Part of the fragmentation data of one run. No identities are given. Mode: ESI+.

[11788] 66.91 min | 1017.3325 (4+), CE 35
308.273 39;
308.998 18;
591.934 13;
707.387 19;
726.548 28;
765.703 21;
778.116 22;
792.709 26;
818.729 14;
836.580 22;
848.331 25;
854.346 82;
855.469 39;
878.734 69;
887.024 30;
903.209 14;
950.624 14;
970.622 55;
971.253 100;
983.415 31;
995.509 26;
998.302 72;
1000.840 36;
1001.842 56;
1064.084 39;
1132.455 27;
1149.023 15;
1155.077 56;
1155.915 20;
1212.155 39;
1215.967 18;
1231.989 19;
1248.101 14;
1269.260 14;
1279.868 28;
1322.866 17

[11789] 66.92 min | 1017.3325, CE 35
307.967 41;
369.328 8;
393.149 8;
461.464 12;
511.021 11;
663.675 12;
693.439 8;
707.648 25;
725.383 8;
784.927 13;
810.034 12;
818.562 22;
819.310 18;
828.632 8;
836.514 30;
837.487 8;
851.498 9;
852.267 16;
854.438 71;
855.305 13;
870.585 10;
887.430 29;
900.643 12;
938.203 8;
963.953 7;
968.603 14;
970.490 9;
980.313 30;
980.919 8;
981.866 10;
983.172 12;
998.408 100;
999.218 9;
1000.737 39;
1001.913 11;
1008.326 9

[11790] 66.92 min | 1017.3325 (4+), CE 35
713.425 15;
751.198 9;
765.557 21;
766.301 8;
777.943 25;
815.714 25;
822.266 14;
837.687 9;
850.957 28;
855.379 25;
878.870 100;
879.759 18;
883.481 8;
914.270 37;
915.065 10;
953.059 9;
970.652 87;
971.378 25;
982.563 8;
998.154 14;
999.463 35;
1000.218 13;
1027.883 11;
1063.746 93;
1120.274 40;
1121.150 8;
1155.361 76;
1156.106 38;
1183.327 9;
1183.956 17;
1212.460 21;
1219.564 13;
1247.744 65;
1268.796 47;
1280.505 11;
1297.646 11

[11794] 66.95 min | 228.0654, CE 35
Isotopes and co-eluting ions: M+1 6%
79.921 2;
83.970 1;
87.871 2;
102.024 1;
126.122 3;
137.982 2;
142.144 2;
142.886 1;
148.150 2;
149.969 4;
155.008 1;
155.937 2;
157.857 1;
166.060 2;
168.194 2;
169.152 2;
169.969 6;
171.878 7;
182.160 20;
185.233 3;
186.926 100;
192.078 2;
193.132 4;
199.014 3;
200.106 21;
207.200 4;
207.868 1;
210.077 41;
213.202 1

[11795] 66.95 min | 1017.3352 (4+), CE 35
307.561 18;
308.232 42;
469.906 9;
493.687 10;
643.357 10;
707.493 17;
708.407 12;
725.309 25;
761.514 14;
768.719 12;
818.452 14;
836.450 31;
837.346 8;
844.905 10;
854.361 100;
855.322 9;
859.719 10;
869.393 22;
887.082 13;
892.322 16;
893.491 8;
931.697 10;
952.484 8;
953.338 25;
964.643 8;
987.449 27;
998.388 88;
999.442 25;
1000.393 58;
1034.641 12;
1166.095 12;
1346.736 17;
1349.292 8;
1372.474 9;
1417.395 9;
1529.119 10

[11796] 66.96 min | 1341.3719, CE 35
465.232 32;
690.667 16;
718.724 28;
725.370 25;
761.726 25;
787.193 63;
806.608 9;
1051.289 100;
1070.550 14;
1074.594 51;
1080.193 39;
1160.658 32;
1166.496 26;
1183.926 37;
1210.725 89;
1211.488 14;
1215.228 14;
1224.441 28;
1246.785 33;
1277.864 28;
1282.472 19;
1283.246 59;
1317.571 62;
1322.781 36;
1323.563 45

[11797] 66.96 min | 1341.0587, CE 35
498.987 27;
531.550 34;
699.545 11;
1012.592 24;
1058.804 52;
1085.756 60;
1093.777 32;
1117.899 18;
1145.476 31;
1162.687 21;
1178.420 41;
1305.686 85;
1320.063 100;
1321.010 16;
1322.550 95

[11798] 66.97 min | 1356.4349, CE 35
474.280 2;
570.478 10;
735.517 2;
882.452 2;
914.344 2;
1154.794 5;
1182.976 6;
1183.712 17;
1189.811 3;
1192.464 4;
1198.271 100;
1199.184 3;
1206.652 2;
1218.965 22;
1220.105 2;
1223.154 2;
1225.831 5;
1231.952 41;
1247.606 78;
1249.811 3;
1257.562 3;
1264.072 4;
1269.452 4;
1289.082 3;
1291.361 4;
1292.257 2;
1297.474 5;
1298.471 2;
1303.070 5;
1303.859 21;
1304.734 2;
1329.790 2;
1335.718 2;
1336.512 2;
1338.242 6;
1339.012 2

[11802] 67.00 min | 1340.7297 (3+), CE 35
491.109 29;
532.528 34;
622.814 100;
641.453 56;
787.637 11;
823.477 16;
886.309 14;
990.860 30;
1027.575 42;
1034.305 38;
1070.743 72;
1080.023 28;
1080.765 36;
1178.670 75;
1183.057 18;
1214.871 11;
1309.628 9;
1312.681 22;
1319.296 14;
1322.546 48;
1475.439 76;
1476.042 58;
1498.895 24;
1568.425 37;
1607.948 82;
1608.911 22;
1609.556 35;
1611.157 85;
1617.109 57;
1624.983 9;
1849.151 21

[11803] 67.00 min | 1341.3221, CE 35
490.986 11;
734.252 52;
787.663 8;
843.051 19;
866.686 9;
938.405 41;
1021.728 9;
1080.135 9;
1080.760 18;
1102.331 36;
1120.548 21;
1127.875 29;
1227.572 26;
1264.760 10;
1274.175 6;
1283.479 29;
1286.614 14;
1296.279 30;
1319.616 50;
1322.765 100

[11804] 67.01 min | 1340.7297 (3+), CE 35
742.307 13;
748.601 28;
900.304 31;
1121.218 78;
1177.709 10;
1257.954 13;
1267.573 100;
1323.297 12;
1359.616 28;
1608.556 49;
1609.897 83;
1681.498 38;
1865.228 39;
1973.022 76

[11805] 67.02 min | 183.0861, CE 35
68.978 4;
86.967 1;
99.015 3;
111.019 3;
123.011 1;
129.047 13;
141.886 12;
146.939 58;
162.099 7;
164.969 100

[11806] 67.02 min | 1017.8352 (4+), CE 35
309.188 8;
551.149 9;
712.698 9;
726.509 8;
765.667 32;
769.350 8;
778.287 34;
821.799 11;
837.560 9;
850.995 24;
851.619 26;
878.755 76;
879.659 14;
914.153 30;
957.312 8;
968.895 10;
970.696 71;
971.316 19;
995.478 13;
998.005 29;
999.410 43;
1000.513 15;
1048.775 8;
1063.669 58;
1076.578 7;
1120.060 31;
1120.791 27;
1126.907 12;
1155.688 100;
1183.512 45;
1198.315 18;
1247.332 41;
1248.059 10;
1268.724 23;
1329.110 8;
1347.594 13

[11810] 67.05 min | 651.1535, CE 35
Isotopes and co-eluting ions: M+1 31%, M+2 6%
183.981 1;
271.114 100;
313.188 1;
403.151 2;
433.224 5;
475.293 2;
501.202 1;
519.267 57;
565.250 6;
607.022 1;
632.430 3;
633.421 3

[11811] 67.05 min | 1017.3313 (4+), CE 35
308.167 51;
431.734 9;
461.293 13;
556.194 9;
707.834 27;
725.399 27;
815.851 13;
836.442 29;
854.405 99;
855.474 28;
869.797 13;
888.574 10;
914.200 12;
938.000 13;
942.309 15;
950.516 15;
953.145 9;
962.659 21;
964.118 13;
973.356 11;
975.874 18;
980.465 17;
981.474 20;
982.684 34;
987.212 28;
994.756 22;
998.483 100;
999.825 51;
1001.242 9;
1006.595 15;
1159.721 9;
1218.424 13;
1310.281 13;
1387.901 9;
1486.636 10;
1623.934 20

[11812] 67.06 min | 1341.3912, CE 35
604.362 88;
640.250 35;
1165.532 32;
1211.514 36;
1247.411 100;
1283.721 43;
1304.235 23;
1319.456 33;
1329.105 38

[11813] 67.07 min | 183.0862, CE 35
68.981 4;
87.027 1;
99.016 2;
111.057 3;
123.064 1;
129.016 10;
141.967 11;
146.942 61;
162.169 3;
164.984 100

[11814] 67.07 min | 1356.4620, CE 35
474.268 2;
570.459 9;
701.537 2;
753.644 1;
878.477 2;
899.525 2;
1033.592 3;
1081.488 2;
1099.505 1;
1154.843 7;
1155.647 2;
1183.418 14;
1189.751 6;
1192.421 8;
1198.301 100;
1199.484 3;
1218.960 12;
1226.241 3;
1231.981 27;
1241.638 2;
1242.668 2;
1247.246 24;
1247.858 24;
1248.729 2;
1263.812 3;
1269.773 4;
1291.221 2;
1297.344 8;
1303.721 16;
1304.668 2;
1319.630 2;
1320.642 2;
1327.898 2;
1338.267 3;
1338.915 2;
1339.791 2

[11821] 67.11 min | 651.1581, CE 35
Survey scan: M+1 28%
184.066 2;
271.076 100;
403.122 3;
433.197 4;
475.258 3;
501.210 1;
519.200 62;
565.206 5;
632.458 3;
633.281 1

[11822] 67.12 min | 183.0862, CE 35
69.023 4;
87.056 1;
99.039 3;
110.994 4;
123.063 1;
129.051 12;
141.860 13;
146.959 62;
161.941 1;
164.970 100

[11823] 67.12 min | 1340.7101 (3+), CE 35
496.654 51;
539.445 27;
1024.830 46;
1043.306 53;
1120.545 19;
1139.863 16;
1234.992 46;
1242.046 19;
1251.864 36;
1254.698 36;
1296.217 48;
1318.633 36;
1319.401 87;
1322.675 95;
1367.720 17;
1475.764 20;
1567.872 100;
1573.601 39;
1623.869 44;
1690.981 76;
1711.753 61;
1753.568 59

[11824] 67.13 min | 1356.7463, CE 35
438.336 3;
456.254 3;
570.507 9;
571.447 3;
982.548 2;
1033.476 3;
1076.975 3;
1129.585 3;
1146.578 3;
1154.920 5;
1155.791 3;
1183.594 19;
1184.371 2;
1185.817 2;
1189.853 4;
1192.560 9;
1198.421 100;
1199.461 5;
1219.008 12;
1225.995 3;
1232.179 36;
1242.813 3;
1247.306 30;
1248.040 41;
1263.698 5;
1269.840 6;
1289.277 2;
1297.284 3;
1297.969 3;
1303.100 5;
1303.931 17;
1304.656 7;
1323.788 3;
1336.893 2;
1337.851 4;
1338.478 8

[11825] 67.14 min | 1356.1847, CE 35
474.432 2;
499.250 2;
570.635 21;
753.371 4;
788.121 2;
882.418 4;
899.305 3;
1027.585 2;
1033.827 5;
1076.908 3;
1155.060 7;
1174.829 3;
1183.295 9;
1186.100 3;
1189.741 6;
1192.373 7;
1198.159 100;
1219.038 17;
1219.993 3;
1231.874 45;
1233.283 3;
1247.241 53;
1247.946 15;
1248.904 3;
1251.502 7;
1263.560 4;
1275.000 3;
1288.505 8;
1291.508 5;
1297.368 11;
1303.197 11;
1303.917 20;
1311.244 3;
1332.474 4;
1337.194 9;
1338.331 9

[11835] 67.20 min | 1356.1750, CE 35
438.427 2;
570.618 13;
786.526 4;
850.474 2;
1039.591 3;
1077.165 5;
1122.581 2;
1128.711 3;
1154.661 7;
1183.325 8;
1192.280 8;
1198.172 100;
1198.995 9;
1203.327 3;
1218.868 11;
1219.667 4;
1222.352 2;
1223.618 3;
1227.697 2;
1229.160 3;
1231.867 27;
1241.571 2;
1242.562 3;
1247.437 80;
1259.603 3;
1269.242 4;
1270.005 3;
1297.140 12;
1303.664 17;
1304.724 6;
1316.184 2;
1320.378 2;
1329.148 9;
1333.471 3;
1336.271 3;
1338.012 7

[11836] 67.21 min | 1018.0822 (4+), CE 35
737.323 10;
765.780 29;
768.974 6;
777.546 7;
778.504 10;
815.793 10;
850.908 16;
851.583 5;
855.439 19;
878.645 52;
879.743 12;
899.364 8;
914.394 22;
957.708 17;
970.717 60;
971.602 14;
972.318 5;
998.399 5;
999.550 14;
1054.997 8;
1063.851 53;
1064.774 8;
1076.974 17;
1119.942 19;
1120.745 8;
1154.792 22;
1155.921 100;
1183.387 37;
1198.348 9;
1212.330 7;
1219.096 8;
1247.548 37;
1268.686 22;
1269.487 13;
1297.513 8;
1640.860 5

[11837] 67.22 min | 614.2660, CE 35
249.136 15;
323.314 12;
344.101 15;
351.270 11;
355.270 11;
387.299 12;
395.298 16;
423.256 24;
431.715 12;
435.209 17;
443.172 12;
455.173 19;
478.230 19;
479.324 20;
480.237 14;
515.538 11;
525.768 20;
526.493 15;
533.444 21;
539.457 22;
546.249 12;
548.737 22;
549.446 19;
553.215 15;
558.308 17;
570.168 26;
571.586 15;
573.133 26;
577.313 19;
582.511 33;
583.857 11;
584.486 20;
595.465 71;
596.520 100;
605.359 23;
608.481 17

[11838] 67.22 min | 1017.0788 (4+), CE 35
308.138 15;
405.616 3;
434.059 9;
470.245 4;
493.185 3;
519.291 7;
529.720 8;
621.208 4;
663.846 6;
691.324 4;
692.393 4;
707.429 12;
725.361 14;
784.484 4;
818.636 8;
836.526 42;
854.406 100;
857.512 4;
869.390 10;
887.340 28;
888.002 3;
920.621 4;
926.691 5;
929.437 3;
932.448 4;
941.675 8;
946.550 5;
957.539 4;
970.379 3;
972.475 3;
980.709 22;
982.549 10;
998.253 49;
999.997 6;
1207.883 7;
1210.072 5

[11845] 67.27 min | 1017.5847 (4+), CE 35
308.265 18;
469.724 10;
471.069 13;
530.436 14;
623.717 11;
707.812 18;
725.302 34;
765.821 13;
777.970 18;
842.025 14;
854.357 100;
855.400 79;
861.431 11;
870.643 14;
878.731 23;
879.419 13;
885.297 19;
887.464 26;
888.074 29;
888.781 10;
957.418 24;
970.583 18;
971.454 22;
978.434 22;
981.353 13;
982.780 23;
998.486 84;
999.390 49;
1004.001 23;
1063.534 54;
1076.936 12;
1120.021 20;
1154.868 31;
1155.524 23;
1183.252 10;
1198.172 23

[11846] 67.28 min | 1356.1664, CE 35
553.309 2;
570.448 5;
640.637 3;
779.459 2;
882.539 3;
885.533 3;
899.619 3;
938.620 3;
1076.674 4;
1081.126 4;
1154.842 4;
1183.361 10;
1192.422 15;
1198.140 100;
1199.019 7;
1199.722 3;
1210.537 2;
1218.575 4;
1219.190 10;
1225.021 3;
1226.242 5;
1231.910 36;
1241.639 6;
1247.319 71;
1257.557 3;
1259.655 3;
1266.487 2;
1269.857 5;
1284.808 4;
1297.314 9;
1303.696 23;
1304.477 4;
1313.816 2;
1326.266 4;
1335.243 5;
1337.936 9

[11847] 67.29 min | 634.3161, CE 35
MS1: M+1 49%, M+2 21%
181.188 1;
193.144 2;
194.866 3;
207.026 4;
209.034 16;
223.054 2;
235.142 3;
251.202 3;
274.186 5;
291.144 3;
295.079 2;
301.168 2;
303.184 3;
313.203 4;
327.350 4;
328.338 3;
353.126 1;
357.408 2;
359.243 72;
383.302 1;
385.316 10;
401.314 1;
402.260 21;
413.348 4;
430.080 2;
437.098 4;
485.226 2;
487.444 3;
488.383 8;
505.262 100;
559.350 12;
601.286 1;
605.650 2;
615.364 7;
616.440 8;
617.319 2

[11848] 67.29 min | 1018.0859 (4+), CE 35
308.160 10;
721.758 13;
726.281 7;
737.080 8;
765.786 36;
778.219 17;
851.124 25;
854.868 21;
855.624 20;
878.878 95;
879.958 21;
888.433 8;
914.086 20;
914.725 8;
957.441 18;
958.157 12;
970.685 63;
971.327 51;
998.095 13;
999.266 23;
1054.647 10;
1063.900 85;
1064.833 7;
1077.497 18;
1120.373 24;
1126.650 7;
1146.992 12;
1154.700 16;
1155.739 100;
1183.597 64;
1184.546 8;
1212.444 16;
1247.625 53;
1268.948 37;
1297.881 8;
1652.772 8

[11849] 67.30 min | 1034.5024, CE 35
397.316 1;
482.169 1;
536.055 2;
545.415 1;
554.758 2;
556.334 2;
570.655 2;
622.475 2;
629.572 1;
706.513 2;
710.320 2;
739.421 2;
744.052 2;
760.601 1;
762.094 2;
771.335 1;
810.871 2;
824.595 1;
836.571 8;
854.407 4;
862.361 1;
871.579 3;
876.470 2;
878.336 1;
887.409 1;
889.479 2;
893.911 1;
930.364 2;
963.340 1;
976.002 2;
988.781 1;
998.372 46;
1003.425 2;
1005.786 3;
1015.747 19;
1016.503 100

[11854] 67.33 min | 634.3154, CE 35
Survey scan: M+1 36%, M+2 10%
181.027 3;
191.073 1;
207.123 3;
209.124 10;
221.002 2;
223.090 2;
235.119 4;
249.040 3;
251.183 2;
263.164 1;
274.165 7;
277.172 2;
291.210 2;
295.104 3;
301.264 1;
303.163 3;
313.097 5;
317.178 1;
326.206 2;
327.375 3;
359.214 79;
367.277 1;
385.278 12;
402.199 23;
413.402 2;
430.200 2;
437.235 3;
449.168 2;
486.256 1;
487.373 3;
488.364 11;
505.248 100;
559.442 12;
566.128 1;
615.394 3;
616.396 5

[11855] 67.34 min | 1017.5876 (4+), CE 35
308.009 57;
461.525 21;
623.240 16;
673.651 18;
707.392 20;
708.260 23;
725.568 41;
726.389 35;
736.948 18;
765.421 45;
766.819 16;
809.702 16;
841.429 17;
851.103 25;
854.552 55;
855.421 74;
869.506 17;
878.475 71;
879.224 54;
887.352 49;
888.556 33;
900.512 18;
970.964 44;
973.196 41;
998.385 100;
999.375 81;
1063.470 42;
1064.094 21;
1077.090 23;
1120.101 24;
1154.953 54;
1155.736 63;
1156.735 17;
1183.334 26;
1268.591 39;
1269.252 33

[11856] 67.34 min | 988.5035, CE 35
501.398 2;
576.365 2;
594.258 2;
661.485 6;
679.473 49;
697.394 12;
733.538 1;
745.447 1;
751.499 2;
790.520 2;
808.479 12;
826.410 100;
841.464 7;
859.445 8;
913.583 3;
970.362 5

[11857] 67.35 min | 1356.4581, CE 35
456.253 4;
570.542 9;
899.634 2;
982.381 3;
1033.523 2;
1129.593 2;
1146.654 3;
1154.947 5;
1183.309 9;
1184.257 3;
1192.500 7;
1193.227 2;
1198.306 100;
1199.345 5;
1218.307 3;
1219.050 4;
1224.664 2;
1226.431 8;
1231.972 31;
1233.021 2;
1247.478 69;
1248.435 4;
1257.365 2;
1263.707 3;
1269.562 4;
1285.633 2;
1288.633 3;
1297.114 6;
1303.803 21;
1304.605 5;
1320.312 2;
1329.434 3;
1332.592 4;
1336.888 3;
1337.738 3;
1338.558 5

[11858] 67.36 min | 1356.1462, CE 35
438.350 4;
456.042 4;
570.391 13;
885.338 3;
953.451 3;
981.559 3;
999.162 3;
1027.060 3;
1081.248 8;
1082.139 3;
1132.903 4;
1154.888 13;
1183.385 30;
1192.175 10;
1198.231 100;
1199.494 9;
1202.367 4;
1218.732 22;
1219.514 7;
1224.783 3;
1231.786 40;
1232.523 4;
1233.643 4;
1247.429 98;
1259.943 6;
1263.859 5;
1284.956 4;
1291.267 5;
1292.904 3;
1303.756 19;
1304.553 3;
1323.922 3;
1326.671 4;
1331.800 3;
1338.206 12;
1341.354 6

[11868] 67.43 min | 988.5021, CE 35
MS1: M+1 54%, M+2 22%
308.218 1;
501.483 2;
576.588 2;
594.346 1;
612.234 1;
661.583 4;
679.552 56;
697.410 17;
738.321 1;
751.447 3;
790.443 3;
808.471 14;
826.504 100;
841.441 10;
859.513 6;
904.325 1;
913.418 3;
970.432 6

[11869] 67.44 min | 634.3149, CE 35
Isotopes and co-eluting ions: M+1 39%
191.217 2;
195.091 2;
207.072 2;
209.029 15;
220.982 3;
223.120 3;
235.078 3;
251.092 2;
263.197 2;
274.227 4;
277.159 2;
289.251 2;
291.246 2;
295.073 2;
301.213 4;
303.229 4;
313.133 4;
317.140 2;
325.034 2;
327.234 5;
357.194 2;
359.161 100;
385.156 15;
402.258 25;
413.069 2;
430.223 3;
437.310 2;
449.186 3;
486.287 4;
488.388 12;
496.097 2;
504.758 9;
505.360 94;
559.380 11;
615.258 3;
616.397 8

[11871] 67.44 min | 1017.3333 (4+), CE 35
308.202 26;
395.362 11;
461.464 13;
462.742 12;
562.142 12;
565.342 15;
631.778 15;
663.520 12;
682.372 10;
707.503 46;
725.437 25;
783.615 10;
818.676 12;
822.373 13;
824.849 12;
836.521 56;
848.291 11;
854.330 100;
855.311 39;
887.613 21;
888.427 20;
892.054 22;
901.419 15;
909.497 14;
935.822 18;
980.387 46;
996.672 22;
998.412 59;
999.062 14;
999.785 13;
1093.518 10;
1155.901 13;
1187.957 12;
1212.230 10;
1361.294 11;
1389.437 14

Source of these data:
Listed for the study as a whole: Petroselinum crispum, blank sample
Mass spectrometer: LTQ-FT (Thermo Fisher Scientific)
Run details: cultivar: Paramount; organism: Petroselinum crispum; tissue: shoot; treatment: cultivation shelf grown
Study: LC-MS analysis of parsley
